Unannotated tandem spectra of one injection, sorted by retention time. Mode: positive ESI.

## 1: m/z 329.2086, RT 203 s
95.085[16]
117.071[12]
120.079[12]
149.094[10]
159.116[13]
167.110[16]
171.118[14]
173.097[9]
179.082[13]
180.092[13]
181.123[11]
182.069[11]
183.109[9]
239.180[18]
253.192[22]
267.100[17]
273.116[17]
282.153[12]
295.091[24]
300.189[15]
303.979[11]
309.179[14]
310.167[10]
311.145[10]
311.203[45]
327.140[11]
327.181[21]
329.208[100]

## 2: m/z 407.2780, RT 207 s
86.100[46]
133.102[43]
136.075[41]
145.102[62]
147.114[73]
159.116[86]
165.129[76]
181.103[59]
185.132[68]
259.164[41]
269.186[94]
291.134[46]
335.231[47]
351.227[40]
353.247[42]
369.240[73]
371.262[72]
372.265[44]
387.159[42]
387.250[93]
388.249[84]
389.264[59]
390.197[61]
390.270[44]
405.194[78]
405.230[48]
405.262[70]
407.283[100]

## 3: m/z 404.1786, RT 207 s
86.098[15]
116.066[13]
121.064[13]
145.103[15]
167.071[13]
169.101[14]
173.129[21]
199.154[23]
202.120[20]
229.154[100]
230.116[61]
230.160[22]
245.124[22]
247.091[15]
273.124[13]
287.136[18]
287.188[19]
307.124[17]
317.135[12]
349.224[12]
367.213[21]
369.236[16]
386.164[20]
387.250[35]
389.269[48]
390.206[12]
402.203[38]
404.176[85]

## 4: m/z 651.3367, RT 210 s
150.061[5]
159.085[5]
166.087[4]
183.149[4]
194.085[6]
205.096[4]
213.122[6]
215.098[4]
218.112[6]
229.152[6]
235.104[4]
236.127[19]
278.119[8]
285.164[4]
290.131[4]
311.219[4]
319.165[13]
320.163[4]
333.178[100]
334.125[7]
334.179[18]
341.144[24]
342.153[4]
408.191[4]
484.281[4]
648.381[4]
649.258[4]
649.342[7]

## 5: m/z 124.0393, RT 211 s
123.057[16]
124.039[100]
124.087[33]

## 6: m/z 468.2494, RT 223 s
124.078[12]
126.091[11]
151.112[14]
156.075[20]
189.111[25]
211.121[13]
225.136[11]
271.203[15]
277.217[14]
285.157[50]
295.230[11]
343.163[24]
344.171[80]
345.179[72]
346.155[11]
347.155[14]
347.185[11]
349.172[14]
407.280[16]
433.262[11]
447.319[11]
448.339[22]
465.259[12]
465.308[11]
466.196[13]
466.228[16]
466.282[23]
468.246[100]

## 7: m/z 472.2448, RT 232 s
84.047[5]
86.096[5]
120.080[9]
130.044[7]
136.075[4]
171.107[7]
173.129[5]
180.103[79]
181.105[14]
229.156[5]
230.121[4]
246.111[4]
295.226[11]
303.139[7]
303.168[31]
304.184[6]
347.156[45]
348.164[7]
358.189[6]
433.153[7]
449.149[5]
451.171[22]
452.166[6]
469.314[11]
470.197[6]
470.263[16]
470.305[5]
472.242[100]

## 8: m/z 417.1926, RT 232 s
116.069[19]
160.831[14]
179.095[13]
180.102[77]
181.104[19]
227.084[15]
234.113[21]
244.129[14]
249.135[17]
262.142[14]
271.141[17]
283.185[13]
290.100[30]
291.099[21]
294.135[95]
295.144[46]
299.137[36]
305.178[14]
317.215[40]
319.221[100]
335.219[21]
337.192[16]
345.211[17]
370.435[18]
397.170[21]
399.175[41]
415.229[16]
417.196[50]

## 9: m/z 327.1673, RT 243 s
79.050[12]
81.071[22]
86.102[30]
114.046[11]
133.096[13]
159.084[14]
160.070[13]
180.096[14]
202.092[12]
207.133[15]
210.070[12]
211.147[16]
215.125[12]
251.177[20]
261.153[17]
276.158[14]
289.182[12]
293.211[12]
302.677[17]
304.985[15]
309.068[16]
309.210[15]
310.199[16]
311.216[11]
319.655[12]
325.147[25]
325.201[18]
327.167[100]

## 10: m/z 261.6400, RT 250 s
118.091[10]
123.083[14]
137.093[11]
149.095[100]
181.077[15]
183.120[11]
194.073[14]
196.112[17]
200.150[9]
207.030[9]
211.064[12]
213.092[14]
218.130[14]
219.120[13]
225.044[10]
233.049[11]
236.080[11]
238.129[13]
241.105[11]
245.153[34]
246.164[15]
249.046[10]
249.101[13]
250.136[12]
258.133[20]
259.134[12]
260.107[16]
260.137[13]

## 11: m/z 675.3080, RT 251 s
104.050[5]
137.059[22]
180.100[100]
181.104[7]
204.034[4]
213.117[8]
235.131[18]
236.136[6]
253.141[39]
254.138[7]
281.074[5]
303.174[8]
305.176[8]
336.201[5]
343.168[5]
345.177[7]
380.253[4]
383.126[69]
384.128[8]
428.152[5]
470.263[18]
471.254[4]
514.224[5]
593.331[6]
614.935[4]
672.288[5]
673.297[10]
675.314[39]

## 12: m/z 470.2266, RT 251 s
101.058[4]
106.064[5]
110.073[6]
124.083[5]
135.115[4]
139.050[5]
158.078[5]
213.132[6]
233.153[4]
239.113[4]
261.153[4]
266.112[5]
267.120[6]
286.192[4]
345.145[100]
346.146[17]
371.258[7]
372.253[4]
388.213[4]
429.261[11]
430.268[4]
451.225[6]
451.279[4]
454.227[5]
467.273[6]
468.242[19]
468.303[13]
470.229[37]

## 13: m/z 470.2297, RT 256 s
81.074[3]
139.049[5]
140.059[3]
161.095[3]
166.048[4]
173.097[3]
185.100[3]
197.168[2]
253.089[3]
267.113[3]
273.116[4]
285.122[3]
345.143[100]
346.146[17]
351.231[3]
369.233[3]
376.212[3]
413.285[3]
429.256[6]
431.297[3]
431.335[4]
450.175[3]
454.231[4]
467.277[9]
468.222[4]
468.264[7]
468.312[6]
470.226[39]

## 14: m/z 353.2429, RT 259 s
113.040[18]
123.083[20]
135.115[18]
140.122[20]
145.100[41]
173.131[31]
198.130[22]
201.128[23]
211.150[32]
223.139[18]
237.162[28]
243.138[23]
243.211[18]
252.185[23]
259.199[18]
269.191[22]
277.230[20]
287.200[30]
297.240[20]
315.192[24]
317.176[29]
322.080[20]
333.198[39]
337.247[22]
342.174[23]
351.180[18]
351.212[100]
353.239[95]

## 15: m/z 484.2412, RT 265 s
134.059[3]
135.117[2]
159.120[3]
161.131[2]
180.103[3]
183.117[3]
197.133[4]
199.147[3]
213.162[3]
231.132[3]
245.150[3]
253.188[4]
259.168[2]
271.145[3]
331.164[5]
335.235[8]
353.248[29]
354.244[4]
359.159[30]
360.160[5]
369.241[4]
371.257[100]
372.257[21]
389.268[12]
390.268[3]
464.289[3]
482.235[3]
484.242[15]

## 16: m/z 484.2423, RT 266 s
133.101[2]
145.100[2]
159.116[3]
161.134[2]
166.086[2]
171.115[3]
185.135[3]
197.133[3]
199.150[2]
211.150[2]
245.151[3]
255.175[3]
259.168[2]
271.146[4]
299.137[3]
331.165[4]
335.238[7]
353.248[29]
354.249[7]
359.158[28]
360.166[4]
369.243[4]
371.258[100]
372.262[18]
389.270[9]
464.284[2]
482.226[2]
484.241[14]

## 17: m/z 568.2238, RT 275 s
303.165[3]
340.206[2]
355.258[3]
356.268[3]
391.182[2]
393.209[18]
394.210[3]
411.221[51]
412.226[12]
413.221[2]
429.230[35]
430.234[11]
447.241[35]
448.241[12]
465.251[9]
466.259[2]
491.170[6]
509.191[9]
527.142[3]
527.199[55]
528.198[16]
529.204[5]
545.091[3]
545.209[100]
546.213[19]
547.208[6]
549.214[3]
568.229[2]

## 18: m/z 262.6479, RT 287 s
79.055[13]
83.090[11]
95.085[10]
107.087[9]
121.101[20]
152.065[11]
161.079[10]
161.135[25]
163.072[9]
165.092[18]
167.037[20]
176.078[15]
185.090[9]
187.093[10]
193.009[9]
203.060[16]
206.112[17]
215.117[25]
221.067[14]
222.027[9]
224.122[79]
233.127[100]
242.120[31]
244.108[13]
245.125[17]
254.143[17]
258.043[12]
261.121[11]

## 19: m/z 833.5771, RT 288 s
147.113[7]
243.177[6]
335.237[16]
336.238[7]
351.225[7]
353.246[61]
354.253[19]
355.261[22]
356.261[10]
371.258[100]
372.264[27]
373.271[63]
374.272[20]
387.251[13]
388.253[6]
389.267[96]
390.269[30]
391.279[14]
405.257[9]
407.277[70]
408.278[16]
423.278[7]
425.215[10]
425.290[59]
426.295[20]
427.248[8]
431.270[9]
833.571[20]

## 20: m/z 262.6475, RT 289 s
119.085[50]
145.105[38]
147.123[41]
150.061[35]
170.074[60]
183.082[48]
185.133[46]
188.092[36]
189.089[38]
190.094[49]
196.092[36]
199.145[39]
205.050[43]
205.099[51]
206.117[91]
211.115[40]
213.242[48]
215.120[67]
224.125[100]
226.166[41]
233.125[95]
240.116[76]
241.117[55]
251.144[65]
254.130[43]
255.127[54]
259.129[46]
261.135[51]

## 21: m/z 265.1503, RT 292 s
107.087[29]
119.088[19]
131.089[32]
144.064[19]
170.076[33]
174.103[18]
177.085[20]
180.071[27]
182.091[18]
184.073[18]
187.084[34]
193.096[29]
203.057[29]
203.074[22]
206.111[43]
215.120[55]
224.125[91]
232.120[35]
233.131[100]
238.086[20]
240.121[21]
241.128[20]
242.135[40]
246.187[18]
253.143[27]
253.786[21]
254.146[77]
263.149[94]

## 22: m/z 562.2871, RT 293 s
75.027[7]
92.055[8]
159.118[9]
171.120[8]
174.095[7]
185.132[7]
197.132[6]
209.128[9]
213.162[10]
227.141[7]
227.176[12]
228.145[6]
319.244[11]
337.251[31]
413.303[8]
428.297[100]
429.298[29]
431.320[6]
446.304[45]
447.318[12]
448.312[8]
464.316[79]
465.324[20]
466.322[10]
482.331[55]
483.335[16]
484.323[12]
560.338[7]

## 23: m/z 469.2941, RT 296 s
81.072[15]
133.100[15]
159.118[19]
355.261[47]
356.263[12]
373.271[35]
393.210[11]
399.214[11]
401.252[22]
410.256[37]
411.218[34]
419.261[65]
419.763[18]
428.267[23]
428.771[14]
429.229[75]
430.232[16]
431.274[13]
437.273[12]
446.281[18]
447.241[100]
448.247[30]
449.289[11]
457.786[62]
458.285[30]
465.251[75]
466.255[32]
467.255[12]

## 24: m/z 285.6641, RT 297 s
123.038[7]
135.114[6]
136.045[6]
164.077[5]
169.099[5]
171.089[5]
176.094[8]
191.099[5]
203.023[6]
203.057[5]
206.114[16]
209.120[13]
215.118[22]
216.131[5]
220.136[6]
224.123[100]
225.126[8]
228.812[5]
233.127[47]
242.135[29]
242.841[6]
243.136[6]
251.140[58]
260.144[15]
263.149[16]
269.145[8]
272.153[37]
274.151[16]

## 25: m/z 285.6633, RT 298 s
119.091[12]
143.079[8]
178.096[9]
182.084[8]
191.096[8]
193.104[13]
195.035[10]
196.090[7]
197.107[17]
200.109[13]
206.113[26]
213.159[17]
215.118[78]
224.124[100]
231.088[10]
233.130[70]
234.132[13]
242.134[32]
245.135[11]
251.140[87]
254.146[9]
260.144[62]
263.152[28]
269.108[8]
269.809[8]
272.154[100]
274.152[12]
283.163[21]

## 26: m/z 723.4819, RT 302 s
159.115[9]
161.131[5]
195.115[3]
201.165[3]
218.161[3]
227.179[4]
235.165[3]
251.177[7]
269.190[12]
270.191[7]
277.222[4]
297.184[3]
299.162[9]
299.200[5]
315.193[30]
316.197[6]
319.246[3]
337.249[11]
338.252[6]
353.247[4]
355.261[73]
356.264[21]
373.271[100]
374.276[17]
375.283[6]
389.274[3]
391.281[20]
392.287[5]

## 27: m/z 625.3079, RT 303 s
126.090[7]
148.080[12]
150.092[8]
166.085[17]
168.046[8]
180.050[10]
208.042[11]
209.050[9]
213.085[9]
233.165[8]
273.164[11]
275.172[16]
289.135[10]
291.166[9]
315.195[13]
333.127[16]
355.262[21]
373.274[13]
375.134[22]
431.275[9]
432.282[11]
482.230[6]
500.225[23]
501.226[15]
607.313[7]
622.036[12]
623.302[19]
625.304[100]

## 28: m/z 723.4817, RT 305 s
105.069[6]
147.117[8]
159.118[10]
169.104[8]
236.145[6]
269.188[17]
295.225[5]
297.181[14]
299.166[12]
313.183[8]
315.202[45]
316.198[8]
317.217[6]
318.178[7]
329.187[5]
337.251[16]
338.254[7]
353.243[18]
354.242[6]
355.262[91]
356.264[13]
371.259[7]
373.273[100]
374.278[21]
389.267[13]
391.282[20]
392.282[7]
407.277[6]

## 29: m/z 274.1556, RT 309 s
119.085[10]
121.105[18]
152.093[13]
158.096[13]
176.051[12]
177.125[11]
190.097[16]
193.053[20]
209.118[20]
211.114[13]
212.098[13]
220.101[13]
223.111[20]
224.125[100]
231.045[19]
232.137[12]
233.129[46]
234.999[13]
241.122[15]
243.125[11]
250.129[17]
253.852[19]
254.129[14]
257.153[13]
262.136[12]
263.148[33]
264.136[17]
272.156[29]

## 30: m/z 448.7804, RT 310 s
81.072[10]
118.079[14]
145.103[11]
159.118[13]
185.133[9]
199.144[9]
211.149[14]
343.262[12]
355.264[33]
356.284[10]
371.251[15]
389.266[12]
409.232[11]
411.219[19]
427.764[16]
429.230[46]
429.300[11]
430.234[24]
431.239[12]
435.237[9]
436.266[28]
436.783[8]
437.273[32]
437.776[15]
446.219[9]
446.279[81]
446.781[29]
447.240[100]

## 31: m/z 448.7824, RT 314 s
121.099[12]
131.086[11]
135.116[11]
159.118[10]
183.116[13]
193.127[13]
353.248[17]
355.267[25]
356.271[9]
371.254[10]
391.288[9]
401.245[9]
401.757[9]
409.245[10]
410.255[15]
410.758[9]
411.214[9]
419.264[23]
428.262[15]
428.297[12]
429.223[23]
429.282[10]
431.316[15]
437.276[54]
437.774[25]
446.279[92]
446.783[42]
447.238[100]

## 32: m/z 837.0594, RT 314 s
337.253[3]
353.246[3]
355.262[15]
356.264[4]
371.259[4]
373.273[10]
374.278[3]
389.264[6]
391.287[5]
407.276[3]
425.289[4]
426.320[7]
427.323[3]
429.258[9]
430.230[2]
431.276[100]
432.279[26]
447.241[13]
448.242[4]
449.284[4]
465.251[5]
631.918[3]
632.413[50]
632.914[32]
633.416[21]
633.916[5]
634.414[2]
837.051[7]

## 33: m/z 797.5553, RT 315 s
147.119[3]
159.114[3]
199.143[4]
221.153[3]
227.144[5]
247.164[5]
259.169[3]
265.173[3]
307.241[3]
309.216[3]
335.234[4]
353.246[37]
354.249[9]
355.263[27]
356.263[8]
357.273[3]
371.213[6]
371.257[100]
372.261[35]
373.272[31]
374.276[3]
387.246[5]
389.196[4]
389.266[33]
390.272[10]
391.209[5]
391.285[16]
392.288[5]

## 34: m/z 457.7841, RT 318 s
145.105[14]
162.075[16]
184.189[16]
225.099[14]
233.154[24]
254.197[15]
255.091[15]
256.076[16]
300.192[16]
319.250[15]
336.219[18]
344.227[18]
392.215[24]
411.220[17]
418.243[26]
419.280[15]
422.316[15]
438.229[100]
439.226[21]
439.345[26]
442.269[17]
445.195[26]
447.225[18]
455.240[15]
455.300[21]
455.341[14]
456.229[26]
456.274[25]

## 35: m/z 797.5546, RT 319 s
163.150[5]
185.131[5]
187.146[5]
199.148[6]
211.149[5]
253.200[4]
261.183[5]
275.198[5]
295.149[5]
301.214[5]
335.233[5]
353.245[41]
354.249[16]
355.264[27]
369.249[5]
371.222[11]
371.258[100]
372.260[27]
373.213[4]
373.268[25]
374.280[8]
384.200[4]
387.254[4]
389.269[55]
390.275[10]
391.283[27]
392.277[4]
429.266[6]

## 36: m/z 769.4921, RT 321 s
81.070[2]
95.086[3]
109.100[2]
121.101[2]
123.119[2]
137.131[3]
151.146[2]
159.116[1]
173.131[2]
195.136[3]
223.169[1]
261.223[1]
279.230[100]
280.234[18]
281.237[2]
301.211[2]
353.243[3]
354.255[2]
355.262[10]
356.264[2]
371.257[4]
372.259[2]
373.271[10]
374.275[2]
389.267[5]
391.282[5]
392.282[1]
407.281[3]

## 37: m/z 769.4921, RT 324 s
123.120[3]
149.131[4]
173.131[7]
181.120[7]
195.138[6]
241.193[5]
243.207[5]
254.203[5]
279.231[100]
280.233[16]
301.211[4]
319.239[4]
335.235[4]
337.249[4]
353.242[6]
355.261[35]
356.264[7]
371.253[9]
373.273[34]
374.279[12]
375.284[3]
389.266[8]
391.282[8]
392.284[5]
407.272[8]
408.275[4]
409.291[8]
410.307[4]

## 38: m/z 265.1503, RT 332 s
97.103[6]
107.084[6]
133.028[6]
147.116[10]
153.021[6]
159.113[10]
170.080[8]
183.090[10]
185.048[6]
197.104[6]
206.114[15]
206.791[7]
213.161[5]
215.123[19]
217.076[6]
219.139[6]
223.117[15]
224.124[100]
225.123[8]
233.130[59]
236.132[6]
241.125[9]
242.082[10]
242.133[47]
245.140[8]
251.140[17]
254.143[52]
263.150[18]

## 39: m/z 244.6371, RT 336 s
110.038[5]
117.070[5]
119.084[4]
130.048[6]
133.100[5]
142.944[4]
143.055[4]
144.087[6]
145.100[4]
151.071[4]
159.037[5]
170.077[4]
180.073[5]
183.110[5]
184.092[8]
185.131[10]
189.053[4]
190.092[4]
196.094[10]
197.105[5]
206.117[11]
215.120[17]
223.117[4]
224.123[61]
225.140[4]
233.129[100]
242.052[5]
242.135[98]

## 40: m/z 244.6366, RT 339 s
81.071[8]
95.084[5]
97.990[4]
107.088[8]
153.051[4]
161.129[4]
169.101[4]
170.073[5]
171.115[5]
172.126[7]
176.075[7]
183.104[7]
190.090[4]
197.103[12]
200.107[4]
203.052[3]
203.105[3]
215.123[10]
222.158[3]
223.072[4]
223.881[4]
224.123[64]
224.204[5]
233.128[42]
235.118[4]
239.181[4]
242.135[100]
242.196[3]

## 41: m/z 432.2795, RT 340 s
121.107[4]
126.022[8]
137.137[4]
157.103[3]
161.095[4]
161.130[4]
207.124[4]
213.162[9]
215.183[5]
247.167[4]
271.203[5]
355.264[10]
356.267[7]
357.281[8]
395.241[4]
395.294[4]
396.298[4]
397.310[10]
411.236[5]
412.283[3]
413.303[33]
414.310[9]
415.213[3]
415.321[14]
416.312[10]
430.261[6]
430.298[7]
432.280[100]

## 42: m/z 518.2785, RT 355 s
156.075[6]
245.153[7]
293.207[5]
339.203[8]
383.322[10]
395.225[13]
396.229[6]
413.237[49]
414.242[22]
425.266[7]
429.234[5]
431.247[55]
432.247[17]
449.258[43]
450.260[28]
451.262[7]
465.258[9]
467.267[48]
468.271[7]
477.253[14]
495.260[100]
496.266[21]
497.298[7]
499.274[9]
515.272[7]
515.366[7]
516.267[8]
516.331[10]

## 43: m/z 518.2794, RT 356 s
125.060[8]
155.085[8]
163.114[8]
199.148[8]
322.180[7]
355.219[8]
383.336[11]
395.224[20]
396.237[9]
413.233[30]
414.235[10]
429.231[16]
431.246[30]
432.253[21]
449.258[33]
450.263[16]
465.248[9]
467.264[48]
483.264[8]
485.272[10]
493.243[10]
494.250[9]
495.265[100]
496.264[16]
503.337[9]
515.364[12]
516.286[8]
516.338[20]

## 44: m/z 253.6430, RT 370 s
93.068[16]
97.057[19]
105.073[14]
115.979[16]
154.059[20]
161.138[25]
163.069[21]
169.071[16]
176.079[16]
177.083[16]
196.093[18]
197.108[15]
203.101[37]
204.106[20]
205.090[15]
207.099[17]
209.083[15]
212.098[20]
220.140[15]
224.126[49]
229.126[17]
233.066[30]
233.127[100]
236.132[17]
238.216[19]
239.200[26]
243.134[17]
245.143[21]

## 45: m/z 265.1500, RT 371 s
113.962[19]
116.005[15]
147.115[34]
177.015[22]
179.027[17]
200.064[22]
209.152[25]
218.102[31]
219.137[15]
232.107[44]
233.129[39]
241.157[15]
243.125[43]
243.810[27]
244.119[100]
245.136[86]
253.083[18]
254.135[40]
257.136[18]
258.161[23]
262.164[38]

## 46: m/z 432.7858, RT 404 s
107.086[4]
135.117[7]
147.116[8]
161.132[9]
175.148[4]
247.169[4]
275.200[5]
357.277[100]
358.282[19]
394.275[5]
394.766[5]
395.224[20]
403.269[26]
403.769[12]
404.763[4]
411.271[8]
411.768[5]
412.272[77]
412.773[26]
413.234[47]
413.271[16]
414.236[13]
415.231[5]
421.278[66]
421.781[21]
422.781[4]
429.235[5]
431.246[69]

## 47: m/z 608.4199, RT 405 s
215.177[4]
221.154[6]
247.172[6]
275.200[6]
357.276[90]
358.282[26]
359.288[4]
375.291[4]
394.764[4]
395.223[15]
411.261[6]
413.236[28]
414.239[5]
429.228[5]
430.233[5]
431.246[40]
432.247[17]
433.244[5]
447.243[16]
449.256[52]
450.260[14]
451.263[6]
467.270[19]
468.272[4]
590.412[7]
599.419[17]
599.915[8]
608.421[100]

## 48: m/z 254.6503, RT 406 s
93.071[10]
107.085[12]
109.097[8]
121.098[8]
129.024[6]
133.107[6]
147.069[5]
155.069[9]
168.088[7]
170.078[9]
171.085[10]
177.082[17]
178.094[15]
184.084[7]
190.095[10]
191.103[7]
192.110[6]
197.114[6]
204.108[16]
206.108[9]
216.122[22]
219.204[6]
225.132[80]
233.130[7]
234.137[100]
235.229[6]
243.140[24]
246.145[7]

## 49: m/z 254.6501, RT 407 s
95.085[13]
120.089[7]
133.104[5]
147.117[10]
150.061[10]
151.065[6]
158.069[6]
161.068[13]
163.067[6]
170.074[10]
171.090[9]
177.087[6]
177.158[6]
178.091[10]
184.091[15]
189.043[6]
197.100[19]
198.106[5]
204.109[9]
207.119[10]
216.128[12]
225.133[70]
233.135[20]
234.137[100]
235.136[8]
243.140[27]
246.142[16]
252.147[7]

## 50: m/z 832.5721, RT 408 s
225.226[1]
243.231[1]
268.265[3]
299.257[100]
300.261[17]
301.260[4]
357.274[4]
358.284[1]
383.292[2]
401.341[1]
422.263[3]
437.194[13]
437.253[2]
438.198[4]
439.202[1]
440.277[73]
441.279[16]
442.277[2]
443.303[1]
632.401[1]
829.553[2]

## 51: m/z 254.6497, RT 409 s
83.087[14]
94.073[9]
107.088[11]
137.050[13]
157.072[17]
161.073[10]
164.077[9]
169.083[10]
170.077[28]
171.084[9]
178.093[9]
183.063[12]
183.092[9]
184.093[19]
193.085[9]
204.108[12]
216.128[34]
221.082[9]
221.132[10]
224.117[16]
225.131[60]
227.051[10]
233.088[9]
233.126[15]
234.135[100]
236.858[10]
246.148[21]
249.118[9]

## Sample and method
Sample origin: Mus musculus
Acquired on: maXis
Preparation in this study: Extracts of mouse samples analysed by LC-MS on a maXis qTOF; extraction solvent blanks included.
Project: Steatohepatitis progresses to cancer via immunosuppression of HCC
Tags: HCC, NAFLD, NASH
